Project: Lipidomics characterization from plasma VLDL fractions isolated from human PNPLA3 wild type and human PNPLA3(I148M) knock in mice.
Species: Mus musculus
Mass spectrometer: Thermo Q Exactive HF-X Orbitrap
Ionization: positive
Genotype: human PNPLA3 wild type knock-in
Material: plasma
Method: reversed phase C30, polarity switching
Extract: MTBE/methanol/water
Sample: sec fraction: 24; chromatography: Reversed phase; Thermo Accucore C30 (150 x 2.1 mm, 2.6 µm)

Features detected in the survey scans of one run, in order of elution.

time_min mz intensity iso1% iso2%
22.67 406.2930 1.6e5 - -
22.69 213.1097 3.4e5 - -
22.69 409.3121 3.1e5 - -
22.69 266.1728 3.0e5 - -
22.69 551.2408 2.8e5 - -
22.69 325.1615 2.2e5 - -
22.69 1021.0992 1.9e5 92 -
22.69 212.1757 1.9e5 - -
22.69 308.2431 1.8e5 - -
22.69 740.7030 1.7e5 - -
22.69 313.1618 1.6e5 - -
22.69 249.1330 1.6e5 - -
22.69 228.1456 1.5e5 - -
22.69 858.8276 1.5e5 - -
22.71 942.8848 6.5e5 70 -
22.71 331.1123 4.7e5 - -
22.74 231.1590 5.9e5 - -
22.74 920.8646 5.0e5 67 -
22.74 832.8109 2.1e5 - -
22.74 251.1252 2.1e5 - -
22.74 315.1221 1.9e5 - -
22.74 364.3053 1.7e5 - -
22.74 791.6899 1.6e5 - -
22.75 914.8538 5.2e5 79 -
22.75 224.9057 3.4e5 - -
22.75 371.3152 2.7e5 - -
22.75 360.1805 2.7e5 - -
22.75 549.5379 2.5e5 - -
22.75 248.1868 2.3e5 - -
22.75 432.2381 2.2e5 - -
22.75 995.9861 1.9e5 - -
22.75 771.6725 1.9e5 - -
22.75 703.6879 1.7e5 - -
22.75 211.0965 1.5e5 - -
22.75 337.1604 1.4e5 - -
22.76 231.0935 5.5e5 - -
22.76 336.3255 5.1e5 - -
22.76 968.8861 4.3e5 - -
22.76 245.2263 4.0e5 - -
22.76 591.5682 3.1e5 - -
